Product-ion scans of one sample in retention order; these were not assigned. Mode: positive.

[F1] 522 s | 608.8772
| peak_mz | RelativeIntensity |
| --- | --- |
| 109.101 | 15 |
| 158.954 | 21 |
| 200.952 | 100 |
| 226.951 | 23 |
| 249.152 | 19 |
| 336.921 | 14 |
| 393.288 | 20 |
| 407.251 | 15 |
| 538.179 | 13 |
| 569.357 | 16 |

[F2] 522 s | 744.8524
| peak_mz | RelativeIntensity |
| --- | --- |
| 265.965 | 19 |
| 353.297 | 16 |
| 381.289 | 39 |
| 385.231 | 100 |
| 403.785 | 16 |
| 404.919 | 34 |
| 430.912 | 16 |
| 472.891 | 31 |
| 540.885 | 22 |
| 608.805 | 17 |

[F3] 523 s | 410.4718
| peak_mz | RelativeIntensity |
| --- | --- |
| 171.117 | 16 |
| 171.135 | 8 |
| 173.078 | 11 |
| 181.046 | 9 |
| 186.224 | 12 |
| 187.159 | 18 |
| 284.057 | 14 |
| 343.122 | 10 |
| 371.170 | 14 |
| 410.472 | 100 |

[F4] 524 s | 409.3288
| peak_mz | RelativeIntensity |
| --- | --- |
| 107.084 | 77 |
| 111.079 | 82 |
| 193.117 | 77 |
| 205.961 | 57 |
| 211.090 | 61 |
| 250.184 | 90 |
| 253.088 | 85 |
| 319.183 | 69 |
| 392.204 | 69 |
| 407.192 | 100 |

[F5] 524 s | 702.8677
| peak_mz | RelativeIntensity |
| --- | --- |
| 158.967 | 16 |
| 167.977 | 18 |
| 226.950 | 100 |
| 228.950 | 14 |
| 362.929 | 37 |
| 463.195 | 14 |
| 546.378 | 14 |
| 567.394 | 14 |
| 650.868 | 14 |
| 682.836 | 15 |

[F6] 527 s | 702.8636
| peak_mz | RelativeIntensity |
| --- | --- |
| 158.962 | 75 |
| 184.077 | 15 |
| 226.950 | 100 |
| 294.947 | 20 |
| 360.849 | 15 |
| 362.932 | 29 |
| 393.340 | 16 |
| 409.307 | 16 |
| 430.909 | 29 |
| 579.499 | 17 |

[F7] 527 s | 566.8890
| peak_mz | RelativeIntensity |
| --- | --- |
| 158.964 | 21 |
| 216.931 | 7 |
| 217.928 | 8 |
| 226.953 | 100 |
| 235.131 | 10 |
| 294.878 | 8 |
| 294.935 | 13 |
| 325.203 | 9 |
| 359.040 | 8 |
| 487.004 | 8 |

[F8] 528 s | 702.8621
| peak_mz | RelativeIntensity |
| --- | --- |
| 90.974 | 11 |
| 158.961 | 13 |
| 226.951 | 100 |
| 294.735 | 11 |
| 294.943 | 12 |
| 305.127 | 15 |
| 362.930 | 20 |
| 393.345 | 11 |
| 430.912 | 23 |
| 472.905 | 18 |

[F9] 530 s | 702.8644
| peak_mz | RelativeIntensity |
| --- | --- |
| 149.004 | 11 |
| 158.963 | 10 |
| 226.950 | 100 |
| 295.940 | 11 |
| 301.198 | 12 |
| 362.925 | 31 |
| 385.226 | 11 |
| 386.250 | 10 |
| 430.909 | 11 |
| 600.935 | 11 |

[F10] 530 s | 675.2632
| peak_mz | RelativeIntensity |
| --- | --- |
| 129.987 | 21 |
| 158.968 | 22 |
| 181.004 | 25 |
| 200.956 | 100 |
| 226.946 | 46 |
| 265.858 | 23 |
| 268.943 | 25 |
| 336.932 | 54 |
| 404.932 | 28 |
| 675.272 | 25 |

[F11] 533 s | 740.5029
| peak_mz | RelativeIntensity |
| --- | --- |
| 174.956 | 14 |
| 226.958 | 31 |
| 294.944 | 18 |
| 336.938 | 18 |
| 350.260 | 14 |
| 367.169 | 15 |
| 430.925 | 23 |
| 569.218 | 15 |
| 723.469 | 24 |
| 740.504 | 100 |

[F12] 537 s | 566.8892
| peak_mz | RelativeIntensity |
| --- | --- |
| 59.934 | 13 |
| 158.963 | 29 |
| 199.138 | 12 |
| 226.952 | 100 |
| 227.024 | 15 |
| 294.944 | 12 |
| 320.861 | 11 |
| 564.263 | 15 |
| 564.304 | 12 |
| 564.398 | 21 |

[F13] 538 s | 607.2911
| peak_mz | RelativeIntensity |
| --- | --- |
| 124.112 | 10 |
| 168.935 | 9 |
| 200.952 | 49 |
| 226.956 | 13 |
| 301.217 | 9 |
| 336.927 | 26 |
| 497.348 | 9 |
| 547.267 | 16 |
| 548.260 | 11 |
| 607.287 | 100 |

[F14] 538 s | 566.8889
| peak_mz | RelativeIntensity |
| --- | --- |
| 119.086 | 10 |
| 158.964 | 32 |
| 167.085 | 8 |
| 226.952 | 100 |
| 267.266 | 9 |
| 273.178 | 9 |
| 285.161 | 11 |
| 348.213 | 8 |
| 489.325 | 9 |
| 503.247 | 8 |

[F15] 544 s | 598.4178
| peak_mz | RelativeIntensity |
| --- | --- |
| 120.961 | 8 |
| 158.962 | 11 |
| 176.992 | 12 |
| 200.954 | 23 |
| 226.950 | 12 |
| 304.126 | 8 |
| 444.310 | 8 |
| 537.359 | 10 |
| 555.376 | 100 |
| 556.375 | 28 |

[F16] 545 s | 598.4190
| peak_mz | RelativeIntensity |
| --- | --- |
| 106.954 | 5 |
| 120.964 | 10 |
| 145.999 | 5 |
| 176.993 | 21 |
| 183.122 | 5 |
| 226.957 | 9 |
| 537.365 | 8 |
| 555.377 | 100 |
| 556.381 | 34 |
| 557.389 | 12 |

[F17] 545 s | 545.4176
| peak_mz | RelativeIntensity |
| --- | --- |
| 193.090 | 6 |
| 200.959 | 7 |
| 202.961 | 8 |
| 226.961 | 8 |
| 252.867 | 11 |
| 304.234 | 6 |
| 510.335 | 7 |
| 543.090 | 6 |
| 543.303 | 7 |
| 545.417 | 100 |

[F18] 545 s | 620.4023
| peak_mz | RelativeIntensity |
| --- | --- |
| 137.092 | 20 |
| 145.956 | 22 |
| 167.979 | 36 |
| 200.956 | 24 |
| 226.953 | 28 |
| 559.344 | 53 |
| 559.352 | 45 |
| 560.337 | 37 |
| 617.427 | 18 |
| 620.401 | 100 |

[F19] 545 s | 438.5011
| peak_mz | RelativeIntensity |
| --- | --- |
| 110.097 | 8 |
| 181.960 | 7 |
| 227.948 | 7 |
| 236.892 | 9 |
| 270.314 | 7 |
| 280.783 | 8 |
| 338.145 | 7 |
| 379.271 | 10 |
| 436.512 | 7 |
| 438.503 | 100 |

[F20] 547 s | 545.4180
| peak_mz | RelativeIntensity |
| --- | --- |
| 164.939 | 14 |
| 200.947 | 11 |
| 275.128 | 12 |
| 401.078 | 14 |
| 472.397 | 12 |
| 507.299 | 12 |
| 515.789 | 13 |
| 517.467 | 11 |
| 543.841 | 12 |
| 545.419 | 100 |

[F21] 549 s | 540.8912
| peak_mz | RelativeIntensity |
| --- | --- |
| 158.959 | 48 |
| 200.952 | 100 |
| 201.956 | 25 |
| 204.094 | 20 |
| 207.093 | 17 |
| 219.181 | 21 |
| 226.952 | 30 |
| 237.027 | 25 |
| 336.923 | 18 |
| 378.936 | 20 |

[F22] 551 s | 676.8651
| peak_mz | RelativeIntensity |
| --- | --- |
| 200.950 | 90 |
| 226.218 | 18 |
| 226.951 | 28 |
| 254.241 | 14 |
| 303.301 | 25 |
| 321.315 | 29 |
| 336.925 | 69 |
| 338.339 | 100 |
| 339.343 | 40 |
| 404.906 | 18 |

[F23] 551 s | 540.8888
| peak_mz | RelativeIntensity |
| --- | --- |
| 130.004 | 9 |
| 158.963 | 15 |
| 200.952 | 100 |
| 226.947 | 8 |
| 271.082 | 10 |
| 314.855 | 8 |
| 360.318 | 17 |
| 429.296 | 9 |
| 521.570 | 9 |
| 537.609 | 9 |

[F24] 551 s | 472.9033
| peak_mz | RelativeIntensity |
| --- | --- |
| 133.985 | 17 |
| 134.999 | 17 |
| 158.965 | 17 |
| 200.951 | 100 |
| 226.948 | 16 |
| 266.897 | 13 |
| 268.849 | 16 |
| 360.326 | 46 |
| 362.326 | 17 |
| 430.283 | 29 |

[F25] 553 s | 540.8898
| peak_mz | RelativeIntensity |
| --- | --- |
| 135.056 | 18 |
| 158.952 | 16 |
| 173.074 | 18 |
| 189.065 | 17 |
| 200.951 | 100 |
| 201.958 | 16 |
| 216.922 | 16 |
| 268.944 | 16 |
| 367.182 | 19 |
| 538.592 | 19 |

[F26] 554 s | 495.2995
| peak_mz | RelativeIntensity |
| --- | --- |
| 156.134 | 5 |
| 158.963 | 20 |
| 221.919 | 5 |
| 288.915 | 5 |
| 329.040 | 5 |
| 352.199 | 6 |
| 406.281 | 5 |
| 457.248 | 5 |
| 493.319 | 5 |
| 495.297 | 100 |

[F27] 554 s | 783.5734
| peak_mz | RelativeIntensity |
| --- | --- |
| 243.943 | 4 |
| 301.144 | 4 |
| 310.928 | 4 |
| 393.296 | 100 |
| 394.302 | 21 |
| 395.308 | 4 |
| 396.306 | 6 |
| 413.265 | 47 |
| 414.265 | 24 |
| 415.270 | 7 |

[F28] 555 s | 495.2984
| peak_mz | RelativeIntensity |
| --- | --- |
| 158.964 | 32 |
| 176.967 | 13 |
| 191.101 | 9 |
| 223.083 | 13 |
| 226.952 | 25 |
| 298.922 | 10 |
| 310.921 | 10 |
| 436.221 | 14 |
| 493.266 | 11 |
| 495.302 | 100 |

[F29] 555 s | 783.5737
| peak_mz | RelativeIntensity |
| --- | --- |
| 226.953 | 12 |
| 336.921 | 20 |
| 378.919 | 17 |
| 379.907 | 10 |
| 393.296 | 91 |
| 394.299 | 21 |
| 413.268 | 100 |
| 414.267 | 14 |
| 442.868 | 9 |
| 502.859 | 10 |

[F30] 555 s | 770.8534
| peak_mz | RelativeIntensity |
| --- | --- |
| 184.074 | 18 |
| 226.954 | 58 |
| 362.931 | 26 |
| 395.297 | 18 |
| 397.317 | 17 |
| 399.251 | 19 |
| 430.917 | 100 |
| 472.900 | 21 |
| 498.901 | 44 |
| 566.890 | 18 |

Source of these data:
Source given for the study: Scleractinia
MS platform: maXis
Preparation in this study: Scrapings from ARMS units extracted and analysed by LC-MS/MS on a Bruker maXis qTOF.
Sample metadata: method: maXis qTOF LC-MS; material: ARMS unit scrapings; setting: coral reef with pH gradient, Papua New Guinea
Project: Papua New Guinea pH gradient ARMS
